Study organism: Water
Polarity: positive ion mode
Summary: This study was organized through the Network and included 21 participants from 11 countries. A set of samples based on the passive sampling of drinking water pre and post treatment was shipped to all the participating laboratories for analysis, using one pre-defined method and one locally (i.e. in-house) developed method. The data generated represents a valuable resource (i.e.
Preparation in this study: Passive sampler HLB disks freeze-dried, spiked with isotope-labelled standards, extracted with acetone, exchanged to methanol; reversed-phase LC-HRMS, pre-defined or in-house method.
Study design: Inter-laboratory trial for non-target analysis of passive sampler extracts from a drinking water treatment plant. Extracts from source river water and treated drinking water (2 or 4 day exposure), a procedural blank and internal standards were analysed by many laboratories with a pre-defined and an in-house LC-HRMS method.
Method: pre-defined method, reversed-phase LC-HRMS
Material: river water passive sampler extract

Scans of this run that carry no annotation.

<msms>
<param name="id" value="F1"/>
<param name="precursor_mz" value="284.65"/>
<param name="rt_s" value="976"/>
<moz>55.052 57.067 81.068 107.083 107.086 109.025 109.098 139.035 139.039 139.044 151.036 152.039 152.042 164.919 193.083 193.093 195.095 195.101 201.048 279.088 279.093 279.100</moz>
<h>5.3 5.0 7.0 5.9 4.9 10.6 4.7 7.6 9.4 12.1 100.0 8.0 6.8 5.0 20.6 8.0 4.6 6.5 10.5 8.0 5.7 5.3</h>
</msms>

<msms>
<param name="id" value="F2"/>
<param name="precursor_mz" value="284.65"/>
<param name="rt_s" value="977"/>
<moz>55.016 57.068 69.066 69.068 81.067 105.069 107.081 109.025 109.101 139.035 139.040 151.038 152.037 152.040 164.915 164.919 193.083 193.089 201.040 201.044 201.048 279.090</moz>
<h>4.6 5.9 5.2 6.6 5.0 5.1 5.8 11.2 5.0 7.4 4.7 100.0 5.4 10.8 5.0 6.8 26.0 17.1 9.1 10.0 9.4 7.6</h>
</msms>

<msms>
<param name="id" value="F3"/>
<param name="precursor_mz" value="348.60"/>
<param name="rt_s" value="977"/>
<moz>98.982 164.917 164.921 164.926 192.099 203.053 210.097 210.105 210.109 211.111 326.961 326.967 327.076 330.333 333.143 333.149 333.154 333.159 334.146 337.222 344.351 344.362</moz>
<h>17.9 15.4 21.6 14.8 26.0 13.1 13.7 72.7 100.0 11.8 13.2 21.8 13.3 13.1 28.2 45.7 30.5 14.8 12.0 13.7 13.1 16.5</h>
</msms>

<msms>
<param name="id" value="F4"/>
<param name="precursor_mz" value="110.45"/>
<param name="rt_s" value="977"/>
<moz>51.021 53.037 55.052 58.064 59.072 62.927 64.029 64.925 65.037 66.032 67.053 77.037 79.053 80.971 80.973 91.051 91.054 92.025 93.042</moz>
<h>10.9 4.4 14.2 100.0 24.8 33.4 4.0 6.3 9.8 4.5 10.9 38.0 8.1 11.3 9.8 9.6 8.0 9.9 8.0</h>
</msms>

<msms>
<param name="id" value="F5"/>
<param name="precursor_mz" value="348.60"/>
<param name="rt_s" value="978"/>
<moz>98.982 98.985 164.915 164.919 164.924 192.097 192.101 203.047 203.051 210.103 210.111 210.117 211.111 326.964 327.076 333.136 333.146 333.161 334.146 335.209 344.349 344.354</moz>
<h>20.8 31.9 15.1 12.6 11.4 22.8 15.5 11.5 17.4 61.2 100.0 33.6 10.8 14.1 23.3 18.3 48.9 10.6 16.0 10.0 12.5 10.9</h>
</msms>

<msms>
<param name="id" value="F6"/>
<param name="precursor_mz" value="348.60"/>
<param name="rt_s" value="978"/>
<moz>57.068 98.979 98.982 98.985 159.119 164.921 192.093 192.097 203.051 210.103 210.107 210.111 210.119 211.109 211.117 327.071 327.078 328.079 330.336 333.141 333.149 344.349</moz>
<h>21.2 20.7 22.7 16.5 11.5 15.5 13.3 23.9 14.6 50.0 89.4 100.0 19.5 12.8 15.3 15.2 20.7 11.1 13.3 36.7 22.7 11.8</h>
</msms>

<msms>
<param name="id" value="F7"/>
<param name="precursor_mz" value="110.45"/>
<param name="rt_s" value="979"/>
<moz>51.022 51.024 55.053 57.068 58.064 59.072 62.927 64.031 64.926 65.037 66.032 67.052 67.055 69.044 77.037 79.051 79.053 80.972 91.053 92.025 93.040 93.043</moz>
<h>11.6 6.3 15.5 4.3 100.0 26.1 34.5 4.3 9.2 10.7 4.9 10.1 7.0 6.1 35.5 7.8 8.0 12.2 9.8 10.1 8.2 14.3</h>
</msms>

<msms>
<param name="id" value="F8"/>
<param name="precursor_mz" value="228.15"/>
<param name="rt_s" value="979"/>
<moz>55.053 57.068 58.063 67.051 77.037 79.052 81.066 91.053 93.065 93.068 95.083 105.067 105.072 107.046 107.083 109.101 119.082 119.085 120.054 133.100 161.134 193.120</moz>
<h>94.2 100.0 45.7 55.9 68.8 50.8 35.8 83.8 54.3 84.4 41.6 57.1 44.6 39.1 36.5 39.2 67.8 48.8 38.8 35.8 37.5 45.3</h>
</msms>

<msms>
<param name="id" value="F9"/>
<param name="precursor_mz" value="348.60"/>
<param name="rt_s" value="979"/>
<moz>57.067 95.081 98.981 164.915 164.921 165.051 192.093 192.099 192.105 203.053 210.105 210.109 210.119 211.113 327.076 327.081 330.333 330.339 333.133 333.143 333.151 333.159</moz>
<h>10.9 11.8 15.9 13.0 12.7 11.4 19.4 23.2 18.0 16.2 87.4 100.0 15.2 12.1 22.1 14.7 12.6 11.3 14.6 36.3 21.4 13.4</h>
</msms>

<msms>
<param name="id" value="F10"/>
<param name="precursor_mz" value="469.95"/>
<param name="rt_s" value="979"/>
<moz>164.915 164.919 164.926 439.243 440.232 440.238 441.231 441.240 441.246 443.189 443.203 443.224 443.236 445.233 448.271 451.213 455.298 459.165 459.174 459.180 459.186 465.291</moz>
<h>45.3 45.8 40.7 27.2 100.0 86.6 23.3 29.3 22.4 27.4 42.8 29.5 22.4 23.8 29.3 33.2 28.8 23.6 36.0 48.4 70.2 25.5</h>
</msms>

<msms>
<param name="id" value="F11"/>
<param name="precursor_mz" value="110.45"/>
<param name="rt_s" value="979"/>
<moz>51.021 55.053 58.064 59.068 59.071 62.927 64.030 64.925 65.036 65.038 65.041 66.032 67.052 69.041 77.037 79.052 80.972 91.053 92.022 92.025 93.043 103.952</moz>
<h>10.2 13.3 100.0 7.7 28.9 35.4 4.6 7.6 8.9 8.5 4.4 5.1 8.6 4.2 23.9 9.6 11.1 8.8 7.3 7.9 11.5 4.7</h>
</msms>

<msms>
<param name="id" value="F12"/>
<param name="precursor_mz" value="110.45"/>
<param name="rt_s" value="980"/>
<moz>51.021 55.051 55.053 58.064 59.072 62.927 64.029 64.925 65.035 65.037 66.032 67.053 69.041 77.037 79.052 79.056 80.971 91.051 92.025 93.042 93.045</moz>
<h>9.4 11.2 13.7 100.0 27.5 30.3 4.3 9.4 4.7 9.6 4.2 9.4 4.3 28.2 8.6 4.3 10.6 7.6 5.5 8.7 7.3</h>
</msms>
